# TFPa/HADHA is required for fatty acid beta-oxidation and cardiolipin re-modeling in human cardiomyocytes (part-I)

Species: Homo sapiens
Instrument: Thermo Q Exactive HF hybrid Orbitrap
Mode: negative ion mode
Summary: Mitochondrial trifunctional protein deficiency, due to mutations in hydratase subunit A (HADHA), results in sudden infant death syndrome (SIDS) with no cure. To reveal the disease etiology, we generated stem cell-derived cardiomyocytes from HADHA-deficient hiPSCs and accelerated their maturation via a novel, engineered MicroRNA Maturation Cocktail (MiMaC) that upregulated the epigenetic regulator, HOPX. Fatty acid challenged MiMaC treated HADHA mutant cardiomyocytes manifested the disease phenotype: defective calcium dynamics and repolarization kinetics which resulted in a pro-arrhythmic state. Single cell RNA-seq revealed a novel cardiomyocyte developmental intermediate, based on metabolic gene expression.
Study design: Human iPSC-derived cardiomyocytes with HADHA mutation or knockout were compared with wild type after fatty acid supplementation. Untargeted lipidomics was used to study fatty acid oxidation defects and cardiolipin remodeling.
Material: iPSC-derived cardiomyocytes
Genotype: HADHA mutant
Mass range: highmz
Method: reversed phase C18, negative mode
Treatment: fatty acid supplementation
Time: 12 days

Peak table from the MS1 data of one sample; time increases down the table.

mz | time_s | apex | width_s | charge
1506.155 | 718 | 5.3e4 | 2 | 1
1480.138 | 718 | 3.6e4 | 2 | 1
1532.166 | 718 | 2.8e4 | 2 | -
1457.291 | 718 | 5.9e4 | 3 | -
1533.174 | 718 | 5.8e4 | 2 | 1
1456.288 | 719 | 4.8e4 | 3 | -
1442.275 | 719 | 3.6e4 | 3 | 1
1224.916 | 719 | 1.7e5 | 12 | -
1458.295 | 719 | 3.6e4 | 3 | -
1297.951 | 719 | 2.8e4 | 7 | 1
1221.982 | 719 | 8.6e4 | 2 | 1
1282.876 | 719 | 4.1e4 | 14 | -
1522.210 | 719 | 7.2e4 | 5 | 1
1549.231 | 720 | 6.9e4 | 3 | -
1548.227 | 720 | 6.7e4 | 3 | -
1550.235 | 720 | 4.0e4 | 3 | 1
1259.893 | 720 | 3.0e4 | 9 | -
1459.302 | 721 | 2.4e4 | 2 | 1
1252.904 | 722 | 3.4e4 | 15 | -
1284.903 | 722 | 2.6e4 | 2 | -
1260.891 | 722 | 3.1e4 | 9 | -
1372.946 | 722 | 2.3e4 | 14 | -
1525.231 | 723 | 5.0e4 | 2 | 1
1316.001 | 723 | 4.6e4 | 2 | -
1212.063 | 723 | 4.4e4 | 2 | 1
1297.991 | 723 | 1.6e5 | 2 | 1
1472.196 | 723 | 1.4e5 | 2 | 1
1236.106 | 723 | 1.2e5 | 2 | 1
1225.918 | 723 | 8.9e4 | 12 | -
1222.090 | 723 | 4.9e4 | 2 | 1
1325.010 | 723 | 3.9e4 | 2 | 1
1284.887 | 723 | 3.2e4 | 9 | -
1258.892 | 723 | 3.1e4 | 9 | -
1562.209 | 723 | 2.9e4 | 3 | -
1534.194 | 723 | 2.5e4 | 2 | 1
1516.642 | 723 | 2.4e4 | 11 | -
1565.227 | 723 | 2.3e4 | 2 | -
1253.899 | 723 | 3.8e4 | 14 | 1
1566.232 | 724 | 2.4e4 | 2 | -
1550.243 | 725 | 2.7e4 | 2 | 1
1517.646 | 725 | 2.5e4 | 15 | -
1276.034 | 725 | 2.4e4 | 2 | 1
1609.249 | 725 | 2.4e4 | 2 | 1
1524.349 | 725 | 2.4e4 | 3 | 1
1295.954 | 726 | 1.2e5 | 17 | -
1258.128 | 726 | 9.4e4 | 2 | 1
1297.947 | 726 | 4.2e4 | 8 | 1
1284.080 | 726 | 2.6e4 | 5 | 1
1606.356 | 726 | 2.3e4 | 1 | -
1279.999 | 726 | 2.2e4 | 18 | -
1205.888 | 728 | 2.0e5 | 12 | 1
1296.955 | 728 | 8.7e4 | 17 | -
1339.999 | 728 | 5.0e4 | 15 | 1
1544.673 | 728 | 4.3e4 | 11 | 1
1302.153 | 728 | 3.5e4 | 1 | 1
1294.951 | 728 | 1.3e5 | 17 | -
1559.692 | 728 | 5.0e4 | 9 | -
1612.275 | 728 | 3.9e4 | 3 | -
1266.924 | 728 | 3.1e4 | 6 | 1
1287.912 | 728 | 2.7e4 | 12 | -
1210.244 | 728 | 2.3e4 | 5 | 1
1308.155 | 729 | 7.6e4 | 2 | 1
1362.013 | 729 | 3.1e4 | 6 | -
1243.868 | 730 | 4.1e4 | 8 | 1
1269.891 | 730 | 2.2e4 | 6 | 1
1375.147 | 730 | 4.8e4 | 6 | 1
1265.919 | 730 | 2.7e4 | 3 | -
1242.871 | 731 | 4.3e4 | 8 | -
1362.161 | 731 | 2.9e4 | 2 | 1
1337.998 | 732 | 1.6e5 | 12 | -
1370.213 | 732 | 8.8e4 | 2 | 1
1346.174 | 732 | 5.7e4 | 2 | 1
1356.200 | 732 | 5.6e4 | 2 | 1
1308.969 | 732 | 4.7e4 | 9 | -
1558.689 | 732 | 4.4e4 | 11 | -
1241.869 | 732 | 4.4e4 | 8 | -
1560.695 | 732 | 3.9e4 | 10 | -
1416.146 | 732 | 3.3e4 | 9 | -
1252.973 | 732 | 3.1e4 | 2 | -
1310.949 | 732 | 2.8e4 | 6 | -
1439.124 | 732 | 2.5e4 | 15 | -
1465.046 | 732 | 2.4e4 | 7 | -
1252.290 | 732 | 2.3e4 | 7 | 1
1399.169 | 733 | 7.7e4 | 10 | -
1381.005 | 733 | 4.4e4 | 11 | 1
1373.431 | 733 | 4.0e4 | 1 | -
1307.899 | 733 | 3.8e4 | 14 | 1
1564.205 | 733 | 3.4e4 | 10 | -
1547.213 | 733 | 3.3e4 | 2 | 1
1867.569 | 733 | 3.2e4 | 21 | -
1460.154 | 733 | 3.1e4 | 18 | -
1468.077 | 733 | 3.0e4 | 7 | -
1687.413 | 733 | 3.0e4 | 8 | -
1568.445 | 733 | 2.8e4 | 1 | 1
1504.141 | 733 | 2.6e4 | 12 | -
1448.120 | 733 | 2.5e4 | 6 | 1
1214.202 | 733 | 2.5e4 | 3 | -
1398.028 | 733 | 2.4e4 | 2 | -
1228.020 | 733 | 2.3e4 | 7 | -
1691.771 | 733 | 2.2e4 | 8 | -
1293.030 | 733 | 1.6e5 | 10 | -
1336.999 | 733 | 1.5e5 | 15 | -
1521.169 | 733 | 1.2e5 | 10 | -
1405.078 | 733 | 1.2e5 | 11 | -
1400.130 | 733 | 1.1e5 | 11 | -
1388.046 | 733 | 1.0e5 | 10 | -
1519.166 | 733 | 9.6e4 | 10 | -
1338.997 | 733 | 9.6e4 | 15 | -
1316.015 | 733 | 9.0e4 | 12 | 1
1478.124 | 733 | 8.7e4 | 11 | 1
1224.951 | 733 | 6.9e4 | 5 | -
1600.734 | 733 | 6.8e4 | 6 | 1
1283.910 | 733 | 6.7e4 | 11 | 1
1586.719 | 733 | 6.4e4 | 4 | 1
1222.278 | 733 | 5.4e4 | 6 | 1
1317.081 | 733 | 5.4e4 | 7 | -
1284.081 | 733 | 4.9e4 | 5 | 1
1556.310 | 733 | 4.7e4 | 8 | 1
1670.393 | 733 | 4.3e4 | 8 | -
1452.145 | 733 | 3.9e4 | 14 | -
1307.967 | 733 | 3.9e4 | 7 | -
1627.347 | 733 | 3.6e4 | 20 | -
1294.334 | 733 | 3.5e4 | 2 | 1
1417.148 | 733 | 3.5e4 | 9 | 1
1210.280 | 733 | 3.4e4 | 7 | 1
1454.144 | 733 | 3.4e4 | 7 | 1
1572.704 | 733 | 3.3e4 | 3 | 1
1233.984 | 733 | 3.2e4 | 10 | 1
1596.477 | 733 | 3.1e4 | 2 | 1
1322.051 | 733 | 3.0e4 | 11 | -
1217.967 | 733 | 2.7e4 | 16 | 1
1304.059 | 733 | 2.6e4 | 4 | -
1590.286 | 733 | 2.5e4 | 8 | -
1277.988 | 733 | 2.5e4 | 6 | 1
1322.972 | 733 | 2.5e4 | 7 | -
1531.230 | 733 | 2.4e4 | 13 | 1
1424.116 | 733 | 2.4e4 | 5 | 1
1746.372 | 733 | 2.3e4 | 10 | 1
1309.964 | 733 | 4.1e4 | 6 | -
1298.098 | 733 | 3.2e4 | 5 | 1
1504.210 | 733 | 3.0e4 | 8 | 1
1299.008 | 733 | 2.4e4 | 6 | -
1301.063 | 733 | 2.3e4 | 3 | -
1338.373 | 733 | 2.2e4 | 5 | 1
1545.247 | 733 | 5.0e4 | 6 | -
1461.161 | 733 | 3.4e4 | 19 | 1
1383.000 | 733 | 2.7e4 | 7 | -
1318.013 | 734 | 6.2e4 | 12 | -
1435.134 | 734 | 5.1e4 | 12 | -
1379.998 | 734 | 4.9e4 | 17 | -
1226.947 | 734 | 4.2e4 | 10 | -
1319.972 | 734 | 3.5e4 | 10 | -
1466.057 | 734 | 3.0e4 | 13 | -
1547.239 | 734 | 2.7e4 | 3 | -
1574.709 | 734 | 2.6e4 | 8 | -
1393.088 | 734 | 2.5e4 | 11 | 1
1524.183 | 734 | 2.4e4 | 11 | -
1505.154 | 734 | 2.3e4 | 2 | -
1571.317 | 734 | 4.2e4 | 9 | -
1481.148 | 734 | 3.2e4 | 10 | -
1438.121 | 734 | 2.7e4 | 16 | -
1310.939 | 734 | 2.6e4 | 2 | 1
1496.141 | 735 | 2.4e4 | 11 | -
1414.238 | 735 | 3.0e4 | 2 | 1
1438.276 | 735 | 7.6e4 | 2 | 1
1424.261 | 735 | 4.6e4 | 2 | 1
1520.169 | 736 | 1.5e5 | 10 | -
1401.128 | 736 | 1.2e5 | 14 | -
1668.394 | 736 | 1.2e5 | 9 | 1
1332.094 | 736 | 1.1e5 | 13 | 1
1555.307 | 736 | 1.1e5 | 9 | -
1666.391 | 736 | 1.1e5 | 22 | -
1239.038 | 736 | 8.7e4 | 9 | -
1643.787 | 736 | 8.5e4 | 6 | -
1522.174 | 736 | 8.1e4 | 11 | -
1628.767 | 736 | 7.2e4 | 6 | -
1238.312 | 736 | 7.0e4 | 4 | -
1624.343 | 736 | 6.6e4 | 22 | 1
1398.166 | 736 | 6.4e4 | 19 | -
1264.323 | 736 | 6.1e4 | 3 | 1
1488.224 | 736 | 6.0e4 | 8 | -
1411.110 | 736 | 5.2e4 | 12 | -
1665.545 | 736 | 5.1e4 | 1 | 1
1321.055 | 736 | 5.1e4 | 9 | -
1342.106 | 736 | 4.9e4 | 9 | 1
1224.295 | 736 | 4.9e4 | 7 | 1
1368.068 | 736 | 4.7e4 | 10 | -
1615.753 | 736 | 4.7e4 | 7 | -
1319.032 | 736 | 4.7e4 | 11 | -
1215.965 | 736 | 4.6e4 | 15 | 1
1453.145 | 736 | 4.5e4 | 8 | -
1684.408 | 736 | 4.5e4 | 19 | -
1538.185 | 736 | 4.3e4 | 9 | 1
1321.967 | 736 | 4.1e4 | 9 | -
1356.120 | 736 | 3.9e4 | 14 | -
1563.204 | 736 | 3.8e4 | 11 | -
1303.059 | 736 | 3.8e4 | 8 | -
1850.557 | 736 | 3.7e4 | 4 | -
1502.212 | 736 | 3.7e4 | 7 | -
1703.332 | 736 | 3.7e4 | 7 | 1
